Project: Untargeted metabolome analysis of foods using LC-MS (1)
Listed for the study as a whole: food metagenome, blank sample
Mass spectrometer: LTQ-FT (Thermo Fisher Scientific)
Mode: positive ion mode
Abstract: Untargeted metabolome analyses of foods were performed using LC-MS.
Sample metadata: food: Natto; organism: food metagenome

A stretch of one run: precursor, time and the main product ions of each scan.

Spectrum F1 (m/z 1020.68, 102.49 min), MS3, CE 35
448.2667 45
553.2487 38
556.4753 45
562.0974 60
667.4753 100
668.4851 85
669.5648 53
677.7097 46
678.6102 42
775.5275 54
791.6300 76
792.3778 47
861.6865 42
879.8516 40
885.7496 37
888.1754 91
889.4832 94
903.9496 43
906.6960 63
907.6895 77
974.5175 49
1002.4968 70

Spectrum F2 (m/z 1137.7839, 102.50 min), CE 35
413.9368 33
877.4091 100

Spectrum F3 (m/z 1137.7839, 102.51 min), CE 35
518.8094 100

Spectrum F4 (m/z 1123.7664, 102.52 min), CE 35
302.7696 73
795.5919 42
1089.0410 100

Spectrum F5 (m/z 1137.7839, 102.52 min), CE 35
452.5145 100
832.6317 64
872.1748 84

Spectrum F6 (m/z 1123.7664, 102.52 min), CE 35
556.3503 57
941.7589 100

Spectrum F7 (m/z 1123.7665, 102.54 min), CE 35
656.9442 31
685.0483 100
950.6152 36
1028.7423 46
1098.6582 59

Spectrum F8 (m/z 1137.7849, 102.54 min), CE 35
766.8025 100
821.3477 75

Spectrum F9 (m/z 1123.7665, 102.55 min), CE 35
552.0859 100
799.4464 34

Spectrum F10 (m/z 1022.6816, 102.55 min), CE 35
469.1577 9
536.2548 9
554.4391 23
564.3058 6
582.3829 13
621.4058 6
663.2314 11
667.5280 15
671.5663 6
681.4554 24
685.5364 100
778.4364 10
794.2474 11
863.5881 21
873.6205 6
891.4655 29
909.1180 5
909.7334 26
923.4255 8
986.7812 9
994.8545 10
1004.6025 48

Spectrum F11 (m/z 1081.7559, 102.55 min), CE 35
380.7518 68
484.1859 100

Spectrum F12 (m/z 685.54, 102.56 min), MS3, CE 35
226.9639 19
303.9233 17
325.4288 9
326.1565 33
342.1461 35
360.4998 16
423.3049 27
441.4152 100
455.3529 41
459.2523 41
470.6215 10
491.4965 14
508.4935 70
509.4125 35
523.1513 21
536.1107 13
554.3958 74
567.8910 17
572.6027 11
667.3348 63

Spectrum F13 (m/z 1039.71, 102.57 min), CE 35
442.2913 10
484.2680 10
555.5078 10
597.4482 16
598.3823 19
685.6797 37
686.6141 89
687.5104 100
688.4708 40
696.2813 14
697.4596 16
810.5226 13
879.4939 14
880.4685 14
906.5632 10
907.5337 39
908.5748 21
924.5643 10
925.5427 25
926.4972 21
1020.6479 47
1021.6382 79

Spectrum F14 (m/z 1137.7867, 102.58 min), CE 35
849.0468 82
997.6686 47
1067.1913 100

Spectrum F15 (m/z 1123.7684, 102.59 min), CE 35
616.1674 100

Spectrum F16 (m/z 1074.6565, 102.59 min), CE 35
479.3137 15
610.3947 7
634.8149 3
687.6205 4
723.4641 64
724.4732 3
732.6185 4
733.5701 3
758.6007 11
830.6240 100
831.6790 3
961.5840 40
962.6322 3
975.5546 3
976.7100 4
986.9476 4
1002.6101 25
1003.6021 5
1028.6187 4
1030.7065 4
1046.6312 15
1056.6604 9

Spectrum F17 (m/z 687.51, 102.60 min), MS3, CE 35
344.2425 13
395.0905 37
397.1169 19
423.2214 17
424.0507 25
439.2538 15
441.3474 24
442.2728 71
443.4054 100
456.3715 17
457.4896 21
460.2879 24
509.2816 17
510.3209 35
528.3775 23
537.5068 16
538.2784 25
555.6157 39
556.4965 71
570.5711 25
574.2872 14
669.3242 68

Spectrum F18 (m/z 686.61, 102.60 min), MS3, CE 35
227.1731 45
228.1034 15
327.4071 12
328.4033 15
336.6628 25
344.3241 15
361.1415 71
395.5294 65
397.3192 18
414.0834 18
424.1941 100
439.3925 17
442.2391 34
443.6322 31
457.3318 14
460.2604 28
509.5417 77
526.0910 32
537.3636 37
553.9280 19
555.3286 42
668.6295 91

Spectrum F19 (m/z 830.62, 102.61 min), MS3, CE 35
407.4551 5
479.3460 37
669.6765 3
687.8641 2
714.4792 2
715.8458 7
732.5525 17
742.6132 7
758.5672 100
786.5658 4
812.7932 5

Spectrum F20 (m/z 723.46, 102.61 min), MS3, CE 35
381.3568 2
382.4730 3
479.2698 100
489.0941 3
497.4961 5
592.3769 5
610.3948 98
611.0187 2
705.7640 8

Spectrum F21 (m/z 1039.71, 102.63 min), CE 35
596.7422 11
597.5835 15
598.4480 15
668.4058 13
669.7876 12
685.5763 29
686.4365 91
687.4451 100
688.5543 74
697.4792 11
698.3098 12
810.6432 12
879.5479 19
880.5337 18
907.5001 23
908.5322 36
924.8579 17
925.7601 14
926.6479 26
1019.6605 12
1020.6780 31
1021.6406 84

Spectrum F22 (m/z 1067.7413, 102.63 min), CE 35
458.1241 18
545.8330 100

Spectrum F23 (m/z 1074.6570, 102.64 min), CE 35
479.2672 6
610.3044 7
687.5652 3
723.5873 53
732.3927 3
758.5728 11
830.4923 100
848.6451 5
860.7294 2
931.8090 4
959.7587 2
961.6102 47
975.6643 4
976.7285 6
986.7527 6
1002.7192 26
1029.8063 2
1030.6248 3
1046.7275 18
1056.7902 12

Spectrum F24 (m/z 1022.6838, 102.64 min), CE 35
441.3152 11
470.1693 7
536.2368 7
554.5319 11
555.2019 10
582.4340 17
583.4979 18
663.4529 8
667.4263 13
668.5540 13
671.7316 11
681.6632 19
682.4811 19
685.4040 64
686.4576 100
779.0388 15
864.1036 10
864.7106 16
892.4202 21
910.5454 37
987.5608 7
1005.6034 83

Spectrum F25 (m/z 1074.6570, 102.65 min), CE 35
479.3714 11
610.4211 11
723.5272 58
724.6164 26
732.7219 4
733.5809 6
758.5396 9
759.5441 5
830.5675 100
831.6046 56
848.5983 3
961.0740 6
961.7240 24
962.6803 21
976.7500 6
977.7424 4
1002.7163 18
1003.6887 16
1046.6477 13
1047.7426 12
1056.6997 8
1057.7261 10

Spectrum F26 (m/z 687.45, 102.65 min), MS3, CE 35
201.1575 53
229.4437 43
326.2801 17
329.5512 19
346.1454 14
362.3314 14
410.3019 19
415.3002 43
423.6948 22
424.3962 15
441.3261 52
442.3409 42
443.4806 100
508.2507 30
510.1993 19
527.4487 52
537.0612 20
555.2347 44
556.3098 41
651.0598 17
668.5721 49
669.2582 36

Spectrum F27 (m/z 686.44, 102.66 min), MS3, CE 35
201.0321 14
202.1478 13
269.1649 14
296.2195 24
395.3282 19
396.2244 17
423.1291 21
424.1462 58
441.4717 41
442.3170 32
456.0989 20
460.5791 13
509.6727 57
526.1839 18
529.4167 36
536.3885 29
537.5901 44
554.5052 39
555.4310 100
573.1673 40
667.4909 19
668.3854 32

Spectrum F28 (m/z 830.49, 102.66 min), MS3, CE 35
407.6248 6
421.6672 5
475.3943 4
479.2729 87
607.9865 6
669.2140 8
681.3171 2
732.2430 9
732.9761 5
742.8531 9
758.4973 100
786.3768 28

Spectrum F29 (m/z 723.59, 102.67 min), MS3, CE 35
203.8022 4
398.2689 4
465.3817 4
479.3452 100
497.4119 6
592.5366 7
595.7318 4
609.5368 2
610.4278 88
677.6251 6
705.6706 7

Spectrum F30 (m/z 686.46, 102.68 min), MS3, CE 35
281.2998 13
342.0090 14
342.8525 26
361.5618 13
395.0164 28
396.2026 21
413.8910 36
424.3264 19
441.5908 100
442.3306 51
455.9138 20
460.3545 6
509.2604 29
510.4979 9
527.6127 22
537.2866 18
555.5007 51
573.3107 8
668.5169 55

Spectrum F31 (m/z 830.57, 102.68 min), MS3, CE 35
381.1951 2
407.3899 7
479.2511 51
480.5341 6
590.6387 3
669.8962 4
687.6313 5
714.4805 3
715.7979 2
731.9887 4
732.6569 13
733.4933 2
742.5929 8
758.5087 100
759.4763 12
786.7724 5
802.6491 3

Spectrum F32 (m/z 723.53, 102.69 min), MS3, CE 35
382.4850 15
479.2814 100
508.0157 9
564.5316 11
592.3488 22
610.5806 56
611.8409 14
632.2964 6
679.4915 10

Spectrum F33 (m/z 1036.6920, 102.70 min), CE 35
423.1136 3
441.3722 9
465.2171 3
483.1752 7
536.2948 5
554.3997 9
578.3231 5
596.3332 13
659.3395 3
667.4282 10
677.4915 5
685.4402 100
695.3496 12
792.4058 6
808.5240 10
877.3484 14
887.4624 6
905.5953 23
923.5552 19
1000.5573 3
1008.7616 5
1018.6095 60

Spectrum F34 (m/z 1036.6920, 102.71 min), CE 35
441.2993 8
483.2197 6
536.3043 4
554.4333 10
578.3445 5
596.2954 14
667.4739 9
677.4378 7
685.4619 100
686.4567 12
695.2944 11
792.4022 5
808.4885 10
877.4464 13
878.5880 3
887.5160 5
905.4922 23
906.6436 4
923.6115 16
1008.6078 5
1018.5938 57
1019.6261 10

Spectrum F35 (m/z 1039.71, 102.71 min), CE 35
442.3427 11
556.4672 11
597.4517 19
598.4739 19
685.4563 25
686.5221 86
687.4641 100
688.5154 50
696.2952 14
697.3145 13
809.6128 11
810.5638 14
811.4115 12
879.4921 23
880.4520 15
907.5105 24
908.5782 27
925.5371 23
926.6008 29
1020.1460 15
1020.9153 57
1021.7195 66

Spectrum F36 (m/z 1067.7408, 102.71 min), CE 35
522.9625 100
588.2286 84
775.5741 78
905.5159 73

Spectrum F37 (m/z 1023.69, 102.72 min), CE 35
441.2612 10
442.2653 12
646.4263 9
664.3893 11
667.3732 15
671.4062 17
672.5215 9
681.3649 14
682.4761 15
685.4705 72
686.4937 100
779.4026 15
795.4031 14
863.8816 11
874.4236 11
891.7510 9
892.5697 25
910.5725 36
978.5192 9
987.6415 11
1005.1064 23
1005.7130 95

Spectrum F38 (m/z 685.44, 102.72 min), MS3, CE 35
226.9674 12
326.1358 5
328.2687 7
342.0578 9
360.1174 6
395.1650 20
413.5380 8
423.0475 19
437.3290 4
441.3691 100
455.2167 17
459.2672 15
508.2477 18
509.3605 6
526.3308 13
536.3384 20
553.7018 8
554.4750 33
568.4292 5
621.9235 4
649.4658 6
667.5175 29

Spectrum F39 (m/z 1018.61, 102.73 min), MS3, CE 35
437.3697 9
447.5799 12
554.4384 18
560.1313 10
578.2771 7
659.4133 34
667.4319 100
677.3589 22
774.3300 36
789.6377 19
790.3462 15
790.9581 8
792.4250 10
808.2371 10
859.3644 36
877.4855 6
887.6292 54
902.5581 12
905.3263 22
931.5471 7
974.6819 11
1000.5920 57

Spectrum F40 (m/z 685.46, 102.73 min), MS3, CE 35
227.1047 12
296.1408 9
326.0109 6
328.1819 11
342.2021 20
360.2836 10
395.2283 21
396.1494 6
423.1705 32
441.2574 100
455.4141 19
459.2214 18
508.1393 25
509.3111 9
526.3469 20
536.2638 24
550.3485 5
554.2946 56
568.4122 5
572.3743 6
649.3161 10
667.4055 25

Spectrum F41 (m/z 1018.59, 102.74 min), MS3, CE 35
395.4084 11
447.2814 11
465.5593 9
554.5991 30
560.3809 37
578.3705 21
659.3465 60
667.4608 100
668.0632 8
677.4861 21
774.5690 21
790.4437 11
808.8004 11
859.5845 45
869.5718 9
877.5764 12
887.6185 72
905.4771 38
919.8313 9
931.7577 16
990.4397 9
1000.5682 82

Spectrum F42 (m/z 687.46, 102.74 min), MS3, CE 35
281.2962 15
395.3838 18
397.3115 13
424.2052 29
441.2189 32
442.3886 81
443.3894 74
455.2601 19
456.2264 22
457.3165 29
459.0910 21
461.2147 16
509.1718 35
510.3080 26
528.3855 24
537.2712 15
538.3535 14
554.1388 17
555.1450 24
556.4550 100
570.1985 15
669.5169 38

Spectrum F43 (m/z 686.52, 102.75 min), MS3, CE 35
201.1794 19
224.8965 28
226.9297 49
229.2436 43
281.1584 22
324.6974 16
326.0840 28
414.2177 17
422.9514 34
424.3018 43
437.9088 16
441.0303 29
441.7307 58
455.1514 38
456.7501 20
459.2846 15
509.2808 34
510.4627 15
537.0941 57
555.3732 78
640.5495 57
668.4793 100

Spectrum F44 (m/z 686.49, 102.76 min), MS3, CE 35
227.1224 16
228.1938 17
229.1487 18
244.9386 15
339.0125 10
342.9333 14
360.4468 34
361.2055 44
396.4875 29
397.4008 14
424.2487 59
441.4053 44
442.3688 89
508.8377 20
509.5732 51
510.2177 10
526.6181 19
536.4653 48
555.2440 64
569.2869 47
640.3345 30
668.2410 100

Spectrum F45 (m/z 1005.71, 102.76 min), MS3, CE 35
423.2272 17
434.5246 19
536.4848 25
547.4092 20
573.4703 25
645.4868 29
648.2156 45
650.4147 40
660.2781 43
664.2506 27
667.4696 66
668.5967 40
678.6233 25
776.4061 41
777.5519 23
819.6667 18
845.6736 32
846.4550 19
873.3010 37
892.7770 100
969.5474 28
987.5371 66

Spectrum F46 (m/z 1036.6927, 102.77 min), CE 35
441.3476 9
483.2982 4
508.0639 3
536.2827 6
554.3674 7
578.2426 6
596.4291 12
667.5074 9
677.4202 7
685.4524 100
695.2825 10
774.4971 3
792.3672 6
808.5670 11
810.2340 3
877.4611 12
887.4399 4
905.6022 18
923.6194 19
1000.7745 3
1008.6283 4
1018.5592 55

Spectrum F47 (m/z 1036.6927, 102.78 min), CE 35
441.3539 9
483.2208 6
536.2252 5
554.3849 8
578.2800 5
596.3201 14
667.4447 9
677.4049 7
685.4529 100
686.4699 14
695.3345 14
792.5566 5
808.5140 8
877.4882 13
887.5122 5
905.4716 22
906.4382 4
922.8751 4
923.5682 17
924.5615 5
1018.6002 45
1019.5936 15

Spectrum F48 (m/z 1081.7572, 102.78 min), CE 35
688.5780 34
729.5834 100
791.5756 14
1063.4790 68

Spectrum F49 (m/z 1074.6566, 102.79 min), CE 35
479.3235 11
610.4066 11
687.1865 3
687.8630 3
723.4678 64
733.5468 3
758.5337 13
786.5822 3
830.5846 100
832.1366 2
834.8317 2
848.5104 4
943.5493 3
961.6893 31
975.7648 3
986.6439 2
1002.7277 20
1030.4819 3
1046.7627 18
1056.7180 11

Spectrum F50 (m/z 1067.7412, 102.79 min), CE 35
289.6902 62
362.0180 31
901.8549 100

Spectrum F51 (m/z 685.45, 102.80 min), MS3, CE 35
227.1110 10
229.1427 5
326.1644 7
328.2451 8
342.1920 7
360.1887 7
395.1957 24
423.2602 37
439.2838 5
441.3671 100
455.1982 24
459.3197 15
508.2087 25
509.2843 9
526.2906 10
536.2545 18
554.4127 49
568.1216 5
572.5132 7
622.4920 7
649.4703 8
667.5269 32

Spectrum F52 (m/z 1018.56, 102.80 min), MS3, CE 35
406.3334 7
447.3970 21
554.4021 24
560.4506 18
568.3202 8
659.4287 64
667.5853 100
676.4374 8
677.3594 14
690.3954 8
774.3371 36
788.6649 12
789.3850 14
790.3696 46
843.0259 8
859.5405 42
884.7837 8
887.5157 68
903.7214 19
905.4800 73
907.7990 8
1000.5417 81

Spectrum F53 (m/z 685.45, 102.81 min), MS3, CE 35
227.1271 20
229.0588 9
328.3183 7
341.9852 6
360.2510 6
395.1633 26
423.3064 47
437.2185 6
441.3896 100
451.3014 8
455.1227 31
459.2961 16
508.1232 19
509.3457 8
526.2277 16
536.2651 29
550.0212 5
554.3948 75
568.3868 6
572.5457 10
639.3715 11
667.4981 56

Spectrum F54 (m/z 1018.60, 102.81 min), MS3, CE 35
413.5503 9
447.4675 13
465.3677 9
554.3000 13
560.2274 17
578.2386 11
621.5388 21
659.3088 30
667.5436 100
677.3895 18
746.4158 19
773.9274 11
774.6056 15
787.4937 10
789.3979 23
790.5562 25
832.0803 12
859.2266 21
887.5314 33
905.3181 50
933.6030 9
1000.5945 79

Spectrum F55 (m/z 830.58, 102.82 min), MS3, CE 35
407.3956 14
435.2803 2
479.3032 58
669.5130 2
697.4302 2
714.2470 2
715.5073 9
732.5376 17
742.7273 8
758.6288 100
786.6021 10
812.4650 8

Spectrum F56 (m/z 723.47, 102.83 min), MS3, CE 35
396.5283 3
479.2629 100
499.8475 3
564.2945 4
609.2979 3
610.4499 74
611.2386 2

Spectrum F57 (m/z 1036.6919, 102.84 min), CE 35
441.3016 8
465.2717 3
483.3269 6
508.1028 3
536.3151 4
554.4429 9
578.3167 5
596.3821 11
667.4734 11
677.4396 5
685.4271 100
695.4346 14
709.4368 3
792.5574 5
808.5582 9
810.5834 3
877.4979 14
887.5596 5
905.5989 19
923.5314 18
1008.7151 5
1018.7200 60

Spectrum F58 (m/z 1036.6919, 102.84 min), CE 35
441.2795 10
483.3819 7
536.4274 5
554.3582 10
578.2699 5
596.3214 13
667.4297 12
677.3431 5
685.4296 100
686.4953 17
695.3101 10
792.4578 5
808.5012 11
877.4631 13
887.4443 5
905.5283 22
906.5480 5
923.5770 16
924.5627 6
1008.7485 5
1018.5792 50
1019.6790 13

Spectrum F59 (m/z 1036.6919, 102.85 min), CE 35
441.3788 9
442.2925 9
484.2300 11
579.2915 9
596.2537 11
597.2966 18
668.4823 17
685.4007 46
686.4547 100
687.4539 44
696.5413 12
697.4299 14
809.5193 14
810.4159 10
878.4454 16
879.5165 12
906.5498 26
907.5956 25
924.5712 21
925.6674 19
1019.5687 50
1020.7168 69

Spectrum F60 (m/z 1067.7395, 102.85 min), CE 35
459.2439 5
473.1796 11
483.0908 9
544.2101 12
558.6447 11
586.3724 24
633.5120 41
666.5690 12
691.8798 12
703.3768 100
709.3165 14
717.5422 16
730.7449 8
821.3774 22
832.0781 53
909.7170 22
940.5812 9
955.7146 65
1050.6836 97
